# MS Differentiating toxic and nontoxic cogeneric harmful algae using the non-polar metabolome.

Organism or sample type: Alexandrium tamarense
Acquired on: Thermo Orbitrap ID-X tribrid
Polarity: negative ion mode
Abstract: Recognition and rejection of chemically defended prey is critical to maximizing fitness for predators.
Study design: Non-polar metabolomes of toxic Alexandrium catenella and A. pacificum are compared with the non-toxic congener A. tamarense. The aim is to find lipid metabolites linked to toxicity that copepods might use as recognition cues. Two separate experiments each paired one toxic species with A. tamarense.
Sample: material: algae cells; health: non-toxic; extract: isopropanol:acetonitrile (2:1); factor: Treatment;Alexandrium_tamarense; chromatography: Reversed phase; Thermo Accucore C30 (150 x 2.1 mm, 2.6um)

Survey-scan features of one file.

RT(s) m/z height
51 455.139 1.1e5
51 343.116 1.0e5
51 294.075 1.0e5
51 333.134 1.0e5
51 473.195 9.7e4
52 731.320 3.2e5
52 747.315 2.9e5
52 373.142 2.7e5
52 387.158 2.4e5
52 407.148 1.9e5
52 202.996 1.9e5
52 405.169 1.6e5
52 154.869 1.4e5
52 162.842 1.4e5
52 387.121 1.3e5
52 449.195 1.3e5
52 733.317 1.2e5
52 519.157 1.2e5
52 363.145 1.1e5
52 351.121 1.1e5
52 204.792 1.0e5
52 449.159 9.5e4
52 381.132 2.8e5
52 467.160 2.7e5
52 407.129 2.2e5
52 385.142 2.0e5
52 278.908 1.8e5
52 370.151 1.8e5
52 274.964 1.6e5
52 351.145 1.4e5
52 656.311 1.4e5
52 779.305 1.3e5
52 767.297 1.3e5
52 349.142 1.3e5
52 463.175 1.2e5
52 425.175 1.1e5
52 379.153 1.1e5
52 280.905 1.0e5
52 391.116 9.7e4
53 405.132 5.6e5
53 325.085 1.8e5
53 349.106 1.4e5
53 221.889 1.3e5
53 199.098 1.2e5
53 773.339 1.2e5
53 342.138 1.1e5
53 409.164 1.0e5
53 761.295 1.0e5
53 321.134 1.0e5
53 347.126 9.8e4
53 255.823 4.4e5
53 257.820 4.3e5
53 158.846 3.3e5
53 209.834 3.2e5
53 1512.970 2.6e5
53 239.761 2.5e5
53 243.756 2.1e5
53 327.120 2.0e5
53 241.758 1.9e5
53 241.759 1.8e5
53 301.085 1.5e5
53 395.127 1.4e5
53 209.085 1.2e5
53 453.190 1.2e5
53 377.160 1.1e5
53 469.201 1.1e5
53 375.139 1.1e5
53 543.134 1.1e5
53 457.164 1.0e5
53 693.328 1.0e5
53 339.144 1.0e5
53 221.843 1.0e5
53 365.118 1.0e5
53 393.155 9.8e4
54 415.153 4.9e5
54 715.325 2.8e5
54 203.799 2.1e5
54 595.260 2.1e5
54 243.124 2.1e5
54 229.091 2.1e5
54 386.169 2.0e5
54 157.863 1.8e5
54 447.179 1.5e5
54 535.152 1.5e5
54 375.181 1.4e5
54 259.817 1.3e5
54 434.159 1.3e5
54 537.149 1.3e5
54 237.114 1.3e5
54 228.161 1.2e5
54 361.165 1.1e5
54 448.157 1.1e5
54 383.129 1.0e5
54 423.135 1.0e5
54 743.329 9.8e4
54 304.104 9.7e4
54 395.171 9.5e4
54 431.148 4.3e5
54 363.121 3.4e5
54 741.349 3.2e5
54 309.135 2.8e5
54 227.060 2.4e5
54 497.335 2.2e5
54 757.344 2.2e5
54 343.139 2.1e5
54 335.150 1.8e5
54 949.671 1.6e5
54 377.137 1.5e5
54 431.184 1.4e5
54 267.124 1.4e5
54 435.143 1.3e5
54 777.326 1.3e5
54 283.119 1.3e5
54 725.509 1.3e5
54 459.180 1.2e5
54 491.162 1.2e5
54 255.124 1.2e5
54 164.839 1.1e5
54 463.211 1.1e5
54 405.156 1.1e5
54 409.187 1.1e5
54 421.187 1.0e5
54 174.839 1.0e5
54 493.170 9.6e4
55 200.999 5.9e5
55 1522.999 3.1e5
55 259.119 2.1e5
55 352.140 2.1e5
55 483.149 2.0e5
55 509.165 2.0e5
55 443.185 1.8e5
55 421.164 1.8e5
55 195.103 1.7e5
55 331.095 1.6e5
55 663.354 1.6e5
55 421.142 1.6e5
55 697.315 1.5e5
55 433.200 1.5e5
55 477.190 1.5e5
55 347.150 1.5e5
55 455.185 1.5e5
55 287.114 1.5e5
55 501.191 1.5e5
55 379.176 1.4e5
55 729.305 1.3e5
55 407.184 1.3e5
55 311.114 1.3e5
55 421.200 1.2e5
55 695.299 1.2e5
55 369.155 1.2e5
55 565.242 1.2e5
55 459.112 1.1e5
55 349.165 1.0e5
55 711.339 1.0e5
55 501.227 1.0e5
55 711.321 9.8e4
55 385.166 6.2e5
55 359.150 3.2e5
55 319.095 2.5e5
55 337.166 2.1e5
55 464.119 1.9e5
55 293.140 1.9e5
55 439.174 1.7e5
55 331.155 1.6e5
55 383.171 1.6e5
55 273.125 1.5e5
55 699.330 1.4e5
55 213.113 1.4e5
55 441.177 1.4e5
55 416.156 1.2e5
55 406.136 1.2e5
55 451.175 1.1e5
55 287.104 1.1e5
55 357.155 1.1e5
55 367.176 1.1e5
55 437.195 1.0e5
55 265.145 9.6e4
55 381.155 9.5e4
56 288.937 4.2e5
56 265.109 3.0e5
56 311.150 2.5e5
56 319.155 2.0e5
56 365.160 1.9e5
56 323.186 1.8e5
56 331.122 1.6e5
56 357.147 1.6e5
56 429.169 1.6e5
56 187.098 1.3e5
56 419.184 1.3e5
56 445.164 1.2e5
56 543.207 1.2e5
56 219.892 1.2e5
56 169.087 1.2e5
56 221.119 1.2e5
56 156.866 1.1e5
56 234.078 1.1e5
56 461.151 1.0e5
56 291.101 1.0e5
56 661.338 6.6e5
56 353.160 1.7e5
56 167.834 1.6e5
56 398.182 1.5e5
56 735.344 1.5e5
56 1525.006 1.4e5
56 263.129 1.4e5
56 333.171 1.4e5
56 359.163 1.4e5
56 417.150 1.3e5
56 317.139 1.3e5
56 1017.507 1.2e5
56 341.160 1.2e5
56 249.114 1.1e5
56 678.336 1.1e5
56 412.967 1.1e5
56 465.214 1.1e5
56 733.328 1.1e5
56 389.197 1.1e5
56 246.960 1.0e5
56 355.131 1.0e5
56 413.182 9.8e4
57 163.840 5.0e5
57 442.183 2.7e5
57 431.171 2.7e5
57 323.150 2.3e5
57 425.182 2.2e5
57 493.185 2.0e5
57 483.216 1.9e5
57 173.435 1.8e5
57 415.161 1.7e5
57 808.529 1.6e5
57 371.186 1.4e5
57 219.846 1.4e5
57 321.171 1.4e5
57 355.139 1.3e5
57 163.897 1.2e5
57 275.129 1.1e5
57 419.208 1.1e5
57 709.323 1.1e5
57 241.109 1.1e5
57 267.161 1.1e5
57 299.150 1.1e5
57 405.192 9.6e4
57 569.260 9.6e4
58 399.166 4.8e5
58 165.837 4.8e5
58 221.082 4.7e5
58 269.122 3.7e5
58 327.145 2.5e5
58 348.110 2.0e5
58 386.102 2.0e5
58 189.008 1.6e5
58 497.222 1.5e5
58 173.436 1.4e5
58 439.198 1.4e5
58 725.354 5.7e5
58 1571.057 3.4e5
58 719.406 2.7e5
58 475.219 2.5e5
58 387.185 1.5e5
58 493.245 1.3e5
58 1103.680 1.2e5
58 253.145 1.1e5
58 385.223 9.8e4
59 571.275 2.9e5
59 677.333 2.5e5
59 510.110 2.2e5
59 808.027 1.9e5
59 747.469 1.9e5
59 437.201 1.8e5
59 415.176 1.6e5
59 307.192 1.6e5
59 731.432 1.5e5
59 485.232 1.4e5
59 301.120 1.4e5
59 730.438 1.4e5
59 587.270 1.2e5
59 383.153 1.1e5
59 589.195 9.9e4
59 709.359 5.8e5
59 572.343 3.4e5
59 305.176 2.4e5
59 423.185 2.0e5
59 739.334 1.8e5
59 1527.030 1.5e5
59 1079.747 1.4e5
59 495.261 1.4e5
59 1001.512 1.3e5
59 745.300 1.2e5
59 713.310 1.1e5
60 707.344 6.3e5
60 686.321 6.3e5
60 249.153 2.6e5
60 721.403 1.9e5
60 573.291 1.6e5
60 285.117 1.3e5
60 433.208 1.0e5
60 373.150 4.3e5
60 729.435 3.7e5
60 632.365 3.4e5
60 640.331 2.5e5
60 526.340 2.5e5
60 282.135 1.8e5
60 501.196 1.5e5
60 1093.763 1.4e5
60 677.369 1.3e5
60 361.123 1.1e5
60 174.828 9.7e4
61 418.974 4.0e5
61 182.987 2.9e5
61 311.187 2.6e5
61 620.344 2.2e5
61 705.328 1.9e5
61 173.926 1.8e5
61 657.148 1.8e5
61 755.328 1.7e5
61 235.134 1.6e5
61 303.160 1.3e5
61 294.153 1.1e5
61 717.169 1.1e5
61 341.197 9.8e4
61 520.200 9.8e4
61 359.126 2.7e5
61 639.358 1.7e5
61 659.322 1.6e5
61 452.212 1.5e5
61 739.370 1.3e5
61 193.087 1.3e5
62 807.436 1.6e5
62 375.217 1.5e5
62 437.143 9.8e4
63 566.188 2.6e5
63 544.214 1.6e5
63 1009.705 1.4e5
63 347.153 1.2e5
63 156.981 1.2e5
63 297.125 2.3e5
63 701.174 2.1e5
63 373.202 1.3e5
64 723.339 4.0e5
64 488.239 1.9e5
64 180.066 1.1e5
64 638.354 3.9e5
64 159.975 2.9e5
64 555.169 9.5e4
65 420.251 5.0e5
65 341.152 1.4e5
65 407.169 2.4e5
65 309.171 2.3e5
65 293.143 1.3e5
65 629.152 1.0e5
66 387.286 2.1e5
66 374.245 1.8e5
66 295.137 1.2e5
66 710.363 2.5e5
66 221.155 1.3e5
66 409.223 1.2e5
66 308.998 1.1e5
66 425.218 1.1e5
66 493.318 9.9e4
66 395.244 9.8e4
67 351.181 2.7e5
67 236.106 2.3e5
67 468.971 2.0e5
67 657.280 1.8e5
67 808.494 1.0e5
67 220.147 9.8e4
68 512.961 6.2e5
68 309.153 3.3e5
68 267.114 1.6e5
68 1115.716 1.4e5
68 168.836 2.0e5
69 807.490 1.9e5
69 291.161 1.1e5
69 337.238 1.4e5
69 195.139 1.1e5
69 427.234 1.0e5
69 1103.679 1.0e5
70 1067.702 3.5e5
70 781.287 2.0e5
70 1116.709 1.8e5
70 283.138 1.5e5
70 411.239 1.3e5
70 441.151 1.2e5
70 448.175 1.0e5
70 323.013 1.0e5
70 309.207 4.6e5
70 545.163 2.5e5
70 172.830 2.1e5
70 239.129 1.9e5
70 546.021 1.3e5
70 525.239 1.0e5
70 341.233 1.0e5
71 423.152 3.2e5
71 170.833 3.2e5
71 548.019 1.2e5
71 574.038 9.7e4
71 242.083 2.5e5
71 464.256 1.1e5
72 671.328 2.6e5
72 975.488 2.4e5
